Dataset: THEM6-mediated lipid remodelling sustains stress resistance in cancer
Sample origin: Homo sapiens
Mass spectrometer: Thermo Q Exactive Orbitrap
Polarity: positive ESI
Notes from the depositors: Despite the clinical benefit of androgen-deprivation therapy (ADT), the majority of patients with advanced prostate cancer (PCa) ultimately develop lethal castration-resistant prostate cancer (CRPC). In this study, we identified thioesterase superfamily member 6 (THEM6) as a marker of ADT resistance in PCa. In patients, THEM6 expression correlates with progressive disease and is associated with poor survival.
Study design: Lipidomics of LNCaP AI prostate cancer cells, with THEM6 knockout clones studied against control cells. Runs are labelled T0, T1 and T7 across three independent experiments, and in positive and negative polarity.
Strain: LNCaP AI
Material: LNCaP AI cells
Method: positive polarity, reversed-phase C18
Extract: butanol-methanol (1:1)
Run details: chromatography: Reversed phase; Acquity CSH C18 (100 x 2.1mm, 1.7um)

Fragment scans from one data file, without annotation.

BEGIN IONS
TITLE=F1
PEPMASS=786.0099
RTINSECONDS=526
86.0964 2
184.0733 100
END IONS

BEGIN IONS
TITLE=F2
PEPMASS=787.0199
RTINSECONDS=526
86.0964 2
184.0733 100
185.0768 3
END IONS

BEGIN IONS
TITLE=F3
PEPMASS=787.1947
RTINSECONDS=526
184.0733 100
185.0769 4
END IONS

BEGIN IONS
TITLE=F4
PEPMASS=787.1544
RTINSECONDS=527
86.0964 2
184.0733 100
185.0768 5
END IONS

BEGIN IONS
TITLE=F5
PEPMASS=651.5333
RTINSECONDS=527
61.8155 64
67.7546 68
68.1615 63
82.3301 67
82.9713 68
84.3105 71
88.3920 67
93.0119 66
142.5620 72
651.5265 100
END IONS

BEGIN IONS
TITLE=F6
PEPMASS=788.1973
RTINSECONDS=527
86.0964 2
184.0733 100
185.0768 16
186.0777 2
END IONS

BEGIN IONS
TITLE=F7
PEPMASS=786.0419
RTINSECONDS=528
86.0964 2
184.0733 100
END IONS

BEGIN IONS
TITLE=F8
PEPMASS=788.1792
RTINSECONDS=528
86.0964 2
184.0733 100
185.0768 16
186.0776 3
END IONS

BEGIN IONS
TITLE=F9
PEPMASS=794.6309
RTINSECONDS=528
81.0697 2
86.0962 3
184.0733 100
605.5469 3
653.5487 34
654.5518 2
END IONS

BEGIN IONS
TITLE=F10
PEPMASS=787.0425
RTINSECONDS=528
86.0964 2
184.0733 100
185.0767 5
END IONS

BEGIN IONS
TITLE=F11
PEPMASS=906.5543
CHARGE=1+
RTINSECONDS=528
86.0964 20
109.9995 10
146.9813 63
173.2253 10
224.8441 12
247.7275 9
430.4799 10
625.5140 72
749.5101 90
808.5803 100
END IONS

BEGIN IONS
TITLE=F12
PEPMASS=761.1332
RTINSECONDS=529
86.0964 2
184.0733 100
185.0768 5
END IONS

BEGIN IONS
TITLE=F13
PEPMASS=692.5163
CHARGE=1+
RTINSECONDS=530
56.0451 2
71.0857 3
95.0856 3
124.9060 2
239.2371 5
309.2793 4
470.9883 3
551.5037 100
577.5178 17
END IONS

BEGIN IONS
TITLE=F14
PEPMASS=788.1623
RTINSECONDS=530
86.0964 2
184.0733 100
185.0768 16
END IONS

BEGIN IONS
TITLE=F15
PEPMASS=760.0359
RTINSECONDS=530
184.0733 100
END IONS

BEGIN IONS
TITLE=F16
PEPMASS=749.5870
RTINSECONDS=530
184.0734 100
185.0769 12
387.2901 6
749.5834 3
END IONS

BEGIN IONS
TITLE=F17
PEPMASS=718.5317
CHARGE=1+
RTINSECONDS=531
83.0858 2
95.0857 4
97.1014 4
109.8697 2
184.0734 87
265.2515 3
294.0681 2
577.5197 100
END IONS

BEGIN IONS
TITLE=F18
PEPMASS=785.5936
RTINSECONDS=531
86.0964 2
184.0733 100
END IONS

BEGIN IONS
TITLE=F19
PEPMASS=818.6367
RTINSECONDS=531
81.0698 2
184.0733 100
632.5694 3
633.5715 26
677.5504 15
760.5800 11
END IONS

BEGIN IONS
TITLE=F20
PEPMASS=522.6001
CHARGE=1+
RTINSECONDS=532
58.9344 1
61.0518 2
87.9269 2
264.2690 3
265.2720 3
266.2746 2
522.5978 100
END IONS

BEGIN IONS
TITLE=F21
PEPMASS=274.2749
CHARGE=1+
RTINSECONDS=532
69.3451 1
80.2552 1
84.7320 1
89.4184 1
91.3665 5
111.4271 1
123.0872 1
137.9279 1
141.7061 1
274.2741 100
END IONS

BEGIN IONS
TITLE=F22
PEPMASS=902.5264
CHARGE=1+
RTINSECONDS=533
84.9943 12
87.9234 12
146.9817 62
416.4806 15
599.4976 75
723.4913 82
782.5688 100
END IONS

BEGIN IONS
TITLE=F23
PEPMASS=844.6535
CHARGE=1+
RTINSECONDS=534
184.0733 100
659.5920 4
786.6074 12
END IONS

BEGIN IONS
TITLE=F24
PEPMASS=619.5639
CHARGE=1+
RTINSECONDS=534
64.0696 9
88.9883 11
95.0855 22
126.9958 11
141.9843 12
265.8160 13
446.4566 16
619.5668 100
END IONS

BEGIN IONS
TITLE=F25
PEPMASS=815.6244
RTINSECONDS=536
86.0964 2
184.0733 100
185.0770 35
186.0780 21
631.5676 22
815.6210 4
END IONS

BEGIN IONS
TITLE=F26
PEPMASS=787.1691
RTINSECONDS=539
86.0964 2
184.0734 100
185.0768 5
END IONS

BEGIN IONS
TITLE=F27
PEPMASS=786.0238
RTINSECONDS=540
184.0733 100
END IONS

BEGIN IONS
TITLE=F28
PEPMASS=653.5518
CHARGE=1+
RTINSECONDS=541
81.0700 37
95.0859 22
107.0855 27
109.1002 25
264.0602 22
320.8044 22
378.3973 26
423.6943 24
499.0005 25
653.5522 100
END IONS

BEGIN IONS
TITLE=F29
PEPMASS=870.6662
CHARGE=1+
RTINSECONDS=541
66.0465 5
75.8799 6
184.0732 100
536.4475 6
556.8923 6
590.0189 5
626.0056 7
641.0416 6
812.6092 11
END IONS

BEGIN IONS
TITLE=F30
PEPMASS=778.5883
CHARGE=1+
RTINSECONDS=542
116.1434 100
184.0734 20
185.0774 6
186.0783 4
END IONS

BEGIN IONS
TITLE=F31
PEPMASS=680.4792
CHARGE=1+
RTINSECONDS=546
88.1120 17
304.8535 16
493.3712 17
495.2676 68
551.3273 80
607.3882 100
633.3428 18
663.4474 64
END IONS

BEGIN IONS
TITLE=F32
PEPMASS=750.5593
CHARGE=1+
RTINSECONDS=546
88.1122 100
184.0732 5
END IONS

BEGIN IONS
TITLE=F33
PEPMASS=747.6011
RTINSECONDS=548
184.0733 100
185.0769 25
186.0779 20
606.5445 12
747.5980 3
END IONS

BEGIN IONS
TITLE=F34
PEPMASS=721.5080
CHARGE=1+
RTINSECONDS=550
59.0607 10
184.0734 100
185.0771 12
END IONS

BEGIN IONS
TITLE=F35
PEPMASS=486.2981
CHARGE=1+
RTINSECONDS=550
87.9358 87
88.9547 84
94.9209 74
216.2289 100
END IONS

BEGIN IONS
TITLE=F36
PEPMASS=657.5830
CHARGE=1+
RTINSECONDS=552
57.0703 16
59.0493 21
74.9418 18
81.0696 19
83.0855 20
257.7655 21
369.3372 50
442.3240 24
657.5739 100
END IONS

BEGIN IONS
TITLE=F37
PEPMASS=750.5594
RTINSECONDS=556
88.1122 100
184.0733 12
185.0774 4
186.0780 4
END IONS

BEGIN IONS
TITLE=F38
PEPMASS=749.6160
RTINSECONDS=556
88.1121 16
184.0733 100
185.0768 34
186.0779 23
749.6131 4
END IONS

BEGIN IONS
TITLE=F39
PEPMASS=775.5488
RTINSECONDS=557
86.0965 2
164.0085 2
184.0733 100
185.0769 13
732.5024 3
END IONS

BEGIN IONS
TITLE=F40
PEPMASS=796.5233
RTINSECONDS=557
86.0964 3
184.0733 100
655.5631 2
END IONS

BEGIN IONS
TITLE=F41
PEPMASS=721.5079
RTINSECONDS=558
59.0608 24
184.0734 100
185.0771 13
END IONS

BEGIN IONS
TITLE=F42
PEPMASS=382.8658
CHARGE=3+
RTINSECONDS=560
91.3735 4
142.9483 7
164.9301 65
244.8975 4
262.9069 19
266.8503 3
266.8780 45
284.8886 100
346.8424 3
364.8531 2
END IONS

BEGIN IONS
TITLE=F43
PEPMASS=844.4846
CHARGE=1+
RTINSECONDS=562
288.8568 4
416.9369 3
417.0009 4
746.5076 100
747.5101 7
END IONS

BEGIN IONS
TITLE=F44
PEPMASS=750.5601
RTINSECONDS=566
88.1122 100
120.9661 10
145.9980 2
164.0084 20
184.0741 4
441.2348 5
587.5367 4
609.5199 5
707.4995 17
END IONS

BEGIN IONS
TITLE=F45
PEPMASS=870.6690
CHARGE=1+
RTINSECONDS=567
149.9706 4
184.0733 100
191.0167 4
193.0891 4
542.0751 4
581.0164 4
605.2724 4
772.3941 4
772.5250 48
773.5123 4
END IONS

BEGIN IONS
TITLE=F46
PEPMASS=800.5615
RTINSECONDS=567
86.0963 2
164.0084 3
184.0733 100
757.5080 2
END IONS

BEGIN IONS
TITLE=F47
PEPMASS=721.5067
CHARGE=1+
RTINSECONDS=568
59.0607 100
69.0779 4
154.8966 5
184.0734 86
185.0759 5
238.9042 5
273.8896 5
289.0545 5
524.0226 5
563.1677 6
END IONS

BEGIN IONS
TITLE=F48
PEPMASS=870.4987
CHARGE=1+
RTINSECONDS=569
72.9378 4
117.9017 4
118.1332 5
184.0742 8
249.8478 5
444.6757 6
590.3330 5
772.5253 100
END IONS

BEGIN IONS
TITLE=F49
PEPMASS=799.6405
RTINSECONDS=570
184.0733 100
185.0769 9
END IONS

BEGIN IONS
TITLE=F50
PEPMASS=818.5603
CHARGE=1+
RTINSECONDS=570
120.9662 9
151.9206 7
164.0083 43
184.0738 65
633.5820 100
655.5643 9
677.5502 43
752.3668 7
775.5124 7
818.5654 10
END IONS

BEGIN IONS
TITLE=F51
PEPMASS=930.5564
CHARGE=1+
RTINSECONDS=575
114.9639 7
146.9819 41
605.5526 8
627.5348 88
751.5281 78
779.3787 7
810.5972 100
END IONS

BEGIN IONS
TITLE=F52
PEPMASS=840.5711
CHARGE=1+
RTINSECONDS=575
94.9357 3
184.0732 100
185.0772 18
193.9797 3
207.9979 39
241.9441 3
447.6575 3
521.0792 3
633.5850 3
689.3207 3
END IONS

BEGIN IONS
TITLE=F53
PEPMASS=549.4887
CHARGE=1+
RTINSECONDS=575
199.1150 11
217.0425 12
220.9138 10
237.2247 11
312.7330 11
453.5434 12
466.2094 14
549.4861 100
END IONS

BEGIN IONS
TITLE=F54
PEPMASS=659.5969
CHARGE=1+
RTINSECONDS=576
83.0856 13
97.1013 13
106.0649 19
109.1011 14
225.1014 14
253.7825 12
336.8637 16
547.2152 14
564.4595 13
659.5941 100
END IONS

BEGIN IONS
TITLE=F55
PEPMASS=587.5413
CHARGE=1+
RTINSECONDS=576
54.0166 54
67.0543 82
81.0697 77
87.9287 69
95.0858 82
121.1009 83
279.2697 100
330.6946 64
405.9801 81
581.2151 73
END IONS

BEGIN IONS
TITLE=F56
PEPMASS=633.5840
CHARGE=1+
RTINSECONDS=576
111.0681 15
113.1355 17
161.9766 18
379.2570 20
546.4443 22
633.5792 100
END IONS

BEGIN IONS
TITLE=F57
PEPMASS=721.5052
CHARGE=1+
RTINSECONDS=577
59.0608 100
184.0738 16
269.7306 13
371.8707 10
654.6205 12
END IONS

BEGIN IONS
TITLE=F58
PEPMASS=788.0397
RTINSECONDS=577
86.0964 2
184.0734 100
END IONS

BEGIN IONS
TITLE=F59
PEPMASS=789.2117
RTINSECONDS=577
184.0734 100
185.0769 5
END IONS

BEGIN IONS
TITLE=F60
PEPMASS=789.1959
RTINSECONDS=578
86.0965 2
184.0734 100
185.0769 5
END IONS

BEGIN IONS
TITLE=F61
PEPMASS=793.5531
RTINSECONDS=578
120.9663 27
164.0084 82
184.0732 65
185.0771 30
186.0780 41
187.0818 17
630.5508 17
652.5355 100
750.5135 30
793.5499 24
END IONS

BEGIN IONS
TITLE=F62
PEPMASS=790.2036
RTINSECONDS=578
86.0965 2
184.0734 100
185.0769 16
186.0778 3
END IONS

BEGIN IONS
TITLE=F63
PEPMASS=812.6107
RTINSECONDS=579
86.0965 3
146.9817 3
184.0734 100
185.0769 9
END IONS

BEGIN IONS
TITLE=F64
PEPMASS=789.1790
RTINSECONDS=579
184.0733 100
185.0769 3
END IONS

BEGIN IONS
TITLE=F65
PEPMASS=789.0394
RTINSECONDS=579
86.0964 2
184.0733 100
185.0768 4
END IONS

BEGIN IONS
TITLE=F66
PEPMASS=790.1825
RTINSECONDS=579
86.0964 2
184.0733 100
185.0768 15
186.0780 2
END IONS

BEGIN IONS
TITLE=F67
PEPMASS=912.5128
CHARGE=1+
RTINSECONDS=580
166.0308 5
204.0165 4
565.9120 5
594.1600 4
814.5320 100
END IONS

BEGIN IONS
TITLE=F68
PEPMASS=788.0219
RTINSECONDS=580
184.0734 100
END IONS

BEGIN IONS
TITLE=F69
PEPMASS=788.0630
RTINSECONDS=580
184.0733 100
END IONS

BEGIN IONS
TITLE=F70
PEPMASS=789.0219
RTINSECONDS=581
86.0965 2
184.0734 100
185.0769 3
END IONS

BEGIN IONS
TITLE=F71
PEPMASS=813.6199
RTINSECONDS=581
86.0965 3
184.0735 100
185.0770 5
END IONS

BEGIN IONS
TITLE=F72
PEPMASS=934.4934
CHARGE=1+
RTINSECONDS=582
118.0449 5
146.0760 4
146.9818 5
206.8161 4
627.7387 5
678.1653 5
777.5345 16
803.6858 4
814.5367 100
836.6089 16
END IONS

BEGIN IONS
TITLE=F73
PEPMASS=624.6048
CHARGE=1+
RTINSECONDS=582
59.0607 100
172.6128 2
END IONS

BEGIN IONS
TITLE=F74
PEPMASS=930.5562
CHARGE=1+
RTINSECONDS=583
71.0328 11
86.0963 12
146.9820 50
202.1414 12
296.0343 11
605.5464 16
627.5320 40
751.5161 60
810.5978 100
828.2783 13
END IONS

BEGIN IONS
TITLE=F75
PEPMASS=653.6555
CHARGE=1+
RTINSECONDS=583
88.1122 100
91.3751 7
229.3100 2
END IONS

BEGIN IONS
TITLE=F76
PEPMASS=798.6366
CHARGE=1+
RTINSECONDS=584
86.0963 2
184.0733 100
657.5673 2
798.6309 2
END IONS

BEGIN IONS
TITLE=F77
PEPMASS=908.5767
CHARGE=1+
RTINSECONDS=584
146.1104 43
146.9820 84
312.9921 55
466.3347 58
563.1246 49
627.5303 100
633.2928 54
700.8857 54
751.5161 81
810.5893 85
END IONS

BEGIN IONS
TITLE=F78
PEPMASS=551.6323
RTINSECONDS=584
214.8899 2
247.1683 1
265.2720 2
266.2779 1
272.8770 1
366.8688 1
383.0793 1
551.6321 100
END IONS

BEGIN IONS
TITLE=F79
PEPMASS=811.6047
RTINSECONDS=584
86.0964 4
146.9817 3
184.0733 100
END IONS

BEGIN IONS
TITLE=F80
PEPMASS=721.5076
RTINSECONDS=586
51.0562 4
59.0607 100
92.9211 4
99.0271 5
184.0741 8
405.1780 5
478.7925 6
579.5303 9
580.5383 91
END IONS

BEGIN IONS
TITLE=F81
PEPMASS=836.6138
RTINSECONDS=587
69.9143 13
77.9266 14
86.0968 18
146.9813 100
184.0738 24
403.8641 17
607.1785 19
653.5424 76
777.5367 61
836.6200 62
END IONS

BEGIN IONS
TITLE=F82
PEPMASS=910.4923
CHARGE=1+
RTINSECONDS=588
348.9647 4
790.3978 5
790.5325 100
819.0216 5
910.4897 5
END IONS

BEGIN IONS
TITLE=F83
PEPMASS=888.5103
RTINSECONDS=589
314.6862 2
755.2564 2
790.5329 100
791.5298 7
END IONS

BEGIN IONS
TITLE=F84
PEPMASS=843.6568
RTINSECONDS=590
88.1123 6
92.0672 3
127.9390 3
182.0332 3
184.0733 100
185.0768 29
186.0783 13
264.2672 3
526.4764 3
659.5948 5
END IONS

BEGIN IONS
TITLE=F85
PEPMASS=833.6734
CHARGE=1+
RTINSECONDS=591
88.1121 25
295.0416 6
305.7045 8
445.8914 7
485.0323 7
487.7043 7
494.7741 6
605.5485 100
707.7764 7
774.5811 9
END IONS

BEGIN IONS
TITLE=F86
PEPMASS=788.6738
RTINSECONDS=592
184.0733 100
END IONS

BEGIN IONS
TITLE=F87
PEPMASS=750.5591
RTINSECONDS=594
88.1122 100
184.0735 14
609.5594 3
END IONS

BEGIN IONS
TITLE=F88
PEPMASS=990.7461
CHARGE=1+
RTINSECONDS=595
160.0149 6
241.9827 7
282.2773 8
300.2885 9
354.6548 7
589.9002 8
630.6118 12
648.6259 100
666.6367 28
812.7947 8
END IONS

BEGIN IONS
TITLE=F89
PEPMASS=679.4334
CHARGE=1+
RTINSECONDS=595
54.9542 3
88.1121 4
137.1476 4
137.9028 3
184.1665 6
455.1849 8
503.5330 4
511.2433 100
567.3024 8
END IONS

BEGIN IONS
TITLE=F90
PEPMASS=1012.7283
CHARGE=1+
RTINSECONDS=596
78.8736 4
89.6911 4
110.2225 4
116.7087 4
1012.7249 100
END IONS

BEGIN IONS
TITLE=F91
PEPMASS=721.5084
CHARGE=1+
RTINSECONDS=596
59.0607 100
177.9749 6
184.0729 12
684.6446 8
END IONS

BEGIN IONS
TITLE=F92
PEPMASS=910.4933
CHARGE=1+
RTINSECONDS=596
151.0005 12
269.1317 12
344.8367 13
410.0637 14
458.0205 12
465.3774 11
519.2023 11
693.6873 12
790.5339 100
813.8558 13
END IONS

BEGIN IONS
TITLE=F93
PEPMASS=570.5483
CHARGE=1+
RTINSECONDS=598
57.0703 9
71.0858 8
81.0701 5
83.0857 7
85.1012 5
89.0595 5
95.0857 8
225.2209 7
328.3288 5
570.5477 100
END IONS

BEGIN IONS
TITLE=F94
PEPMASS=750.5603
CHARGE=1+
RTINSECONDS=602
88.1122 100
184.0741 5
END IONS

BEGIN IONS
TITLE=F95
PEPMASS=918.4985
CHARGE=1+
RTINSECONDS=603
138.8166 4
138.9206 4
227.8284 4
463.0797 4
738.7762 4
798.5367 100
END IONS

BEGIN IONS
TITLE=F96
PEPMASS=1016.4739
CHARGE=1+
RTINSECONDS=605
376.1302 6
547.6825 7
798.5382 100
918.4849 24
END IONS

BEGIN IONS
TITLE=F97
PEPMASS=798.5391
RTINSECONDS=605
86.0963 3
184.0734 100
657.5825 21
798.5331 20
END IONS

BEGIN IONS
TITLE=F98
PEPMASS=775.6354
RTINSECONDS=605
120.9664 8
164.0084 16
184.0734 100
185.0769 21
186.0779 8
465.2374 7
634.5720 5
635.5370 11
733.3875 2
733.5120 26
END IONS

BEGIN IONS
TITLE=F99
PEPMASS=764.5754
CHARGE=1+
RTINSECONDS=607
102.1279 100
253.2378 4
262.2532 23
346.3228 3
348.4241 5
692.5258 5
END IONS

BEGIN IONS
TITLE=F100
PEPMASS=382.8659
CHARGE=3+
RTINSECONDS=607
142.9476 9
164.9299 61
244.8967 6
262.9069 18
266.8781 48
284.8886 100
346.8438 6
364.8549 5
382.8651 2
END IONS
